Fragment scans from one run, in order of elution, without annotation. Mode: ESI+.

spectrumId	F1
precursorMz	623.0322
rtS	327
#Mass,Relative (%)
123.032,33
393.974,58
455.998,34
475.994,47
477.994,50
540.009,100
558.018,62
623.031,82

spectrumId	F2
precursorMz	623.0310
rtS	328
#Mass,Relative (%)
137.054,20
265.145,19
307.153,22
393.969,21
475.994,23
477.989,33
540.011,100
558.021,28
623.027,70

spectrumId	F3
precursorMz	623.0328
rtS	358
#Mass,Relative (%)
123.040,68
265.104,46
279.128,39
393.976,42
455.993,48
477.987,40
540.008,100
558.020,58
623.038,91

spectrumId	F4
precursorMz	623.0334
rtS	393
#Mass,Relative (%)
209.073,41
351.959,28
381.194,32
413.985,34
477.995,45
540.009,100
558.019,65
623.031,72

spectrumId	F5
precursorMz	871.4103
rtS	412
#Mass,Relative (%)
123.040,9
137.062,10
197.075,10
437.193,100
438.200,32
453.168,56
453.204,14
454.170,25
455.168,14
457.214,14

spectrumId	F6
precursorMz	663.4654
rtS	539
#Mass,Relative (%)
123.042,8
181.079,6
193.080,14
195.101,6
211.094,11
213.049,6
249.109,9
255.121,7
663.465,100

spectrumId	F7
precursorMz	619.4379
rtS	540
#Mass,Relative (%)
123.040,3
137.056,4
169.087,3
197.080,4
281.141,4
313.088,3
349.163,5
351.143,4
540.004,10
619.439,100

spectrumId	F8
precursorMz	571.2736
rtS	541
#Mass,Relative (%)
89.055,70
109.099,47
123.037,86
133.084,100
137.054,55
181.082,59
197.077,90
235.129,49
325.159,75
372.239,59

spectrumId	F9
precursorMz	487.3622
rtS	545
#Mass,Relative (%)
123.037,4
137.051,4
237.104,3
265.104,4
355.138,3
487.360,100

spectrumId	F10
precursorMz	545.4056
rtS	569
#Mass,Relative (%)
123.038,5
181.082,6
195.101,6
209.080,5
211.093,4
307.149,4
545.404,100

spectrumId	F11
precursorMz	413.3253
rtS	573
#Mass,Relative (%)
98.033,5
121.059,8
123.038,10
123.115,5
137.097,5
223.093,5
237.107,6
281.098,6
411.200,6
413.325,100

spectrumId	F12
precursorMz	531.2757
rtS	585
#Mass,Relative (%)
111.040,7
119.082,100
120.084,10
121.060,10
123.039,9
133.062,10
137.055,14
197.076,6
237.109,11
263.124,10

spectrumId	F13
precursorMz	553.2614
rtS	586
#Mass,Relative (%)
123.039,13
137.047,6
179.065,6
181.081,7
237.110,9
255.116,7
307.155,7
419.187,7
550.635,6
553.255,100

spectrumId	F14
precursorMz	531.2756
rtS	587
#Mass,Relative (%)
119.082,100
120.086,9
123.038,6
123.078,7
133.063,7
135.077,10
137.059,4
197.077,6
255.126,6
263.121,5

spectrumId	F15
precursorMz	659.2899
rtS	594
#Mass,Relative (%)
123.036,7
124.043,4
137.056,4
209.080,7
309.132,4
341.156,5
341.198,4
582.243,6
583.245,6
659.288,100

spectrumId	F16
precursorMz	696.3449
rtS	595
#Mass,Relative (%)
337.026,8
393.087,15
525.180,14
581.244,57
582.250,21
583.248,5
637.308,24
638.310,7
659.288,100
660.291,22

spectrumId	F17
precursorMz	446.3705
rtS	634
#Mass,Relative (%)
123.079,16
235.096,9
255.128,9
446.371,100

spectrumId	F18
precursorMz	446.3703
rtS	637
#Mass,Relative (%)
107.082,14
123.038,16
237.143,13
446.369,100

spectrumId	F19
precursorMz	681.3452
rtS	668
#Mass,Relative (%)
223.052,8
271.205,4
279.116,9
335.178,4
453.125,6
509.186,17
565.248,4
621.314,3
643.293,100
644.298,25

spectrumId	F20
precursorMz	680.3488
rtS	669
#Mass,Relative (%)
223.051,7
279.116,11
335.177,7
453.124,9
509.186,24
510.192,8
565.249,8
621.313,8
643.293,100
644.298,22

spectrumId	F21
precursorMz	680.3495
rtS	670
#Mass,Relative (%)
123.038,15
193.083,7
211.095,6
223.051,12
279.117,10
509.186,25
510.189,9
565.249,8
643.294,100
644.294,17

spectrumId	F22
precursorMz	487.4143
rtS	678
#Mass,Relative (%)
123.037,6
137.055,6
197.076,7
235.130,4
237.103,3
255.122,4
311.150,4
353.193,3
485.401,9
487.414,100

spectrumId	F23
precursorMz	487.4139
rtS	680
#Mass,Relative (%)
123.040,8
123.077,4
137.053,9
197.085,4
209.077,5
223.098,4
271.116,4
431.275,5
485.404,6
487.413,100

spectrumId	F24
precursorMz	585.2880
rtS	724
#Mass,Relative (%)
123.039,100
137.055,41
181.080,51
193.082,51
195.099,44
235.132,40
237.115,38
255.121,39
313.164,47
329.156,48

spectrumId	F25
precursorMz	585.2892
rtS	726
#Mass,Relative (%)
123.040,100
137.056,71
181.082,62
193.083,64
237.109,54
253.106,49
255.121,44
267.121,50
313.163,55
329.160,53

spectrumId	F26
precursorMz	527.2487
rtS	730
#Mass,Relative (%)
123.038,100
137.055,46
165.050,34
181.081,38
197.079,32
209.079,55
211.093,31
221.114,37
223.095,30
237.111,33

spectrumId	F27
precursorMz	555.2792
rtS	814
#Mass,Relative (%)
121.059,54
123.039,100
137.055,40
179.067,36
181.084,84
195.099,70
237.107,76
239.091,32
255.121,32
267.119,35

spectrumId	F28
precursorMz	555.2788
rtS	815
#Mass,Relative (%)
123.039,100
137.055,64
181.082,46
193.083,67
195.100,47
223.093,38
237.111,37
253.108,36
279.121,30
313.162,28

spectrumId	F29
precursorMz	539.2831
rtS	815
#Mass,Relative (%)
123.039,12
137.054,7
181.082,9
221.115,5
223.095,7
281.296,9
282.280,100
283.283,15
295.148,6
299.306,16

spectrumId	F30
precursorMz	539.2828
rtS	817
#Mass,Relative (%)
123.038,18
137.053,11
181.084,14
195.098,8
209.077,10
281.298,10
282.281,100
283.284,16
295.154,10
299.307,9

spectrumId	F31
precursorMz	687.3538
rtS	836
#Mass,Relative (%)
123.039,35
137.056,28
197.078,15
209.077,23
237.109,19
255.117,17
265.140,14
311.146,20
385.188,19
685.439,100

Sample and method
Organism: Homo sapiens
Acquired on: maXis
Study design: Longitudinal sputum samples from six adults with cystic fibrosis were collected over about a year through stable periods, exacerbations and antibiotic treatment. The study examines how the microbiome and metabolome change over time and across disease states.
Sample: material: sputum; extract: ethyl acetate and methanol; method: Bruker maXis Impact II, C18 reversed-phase LC-MS/MS; clinical group: cystic fibrosis
Dataset: Longitudinal CF Sputum Samples
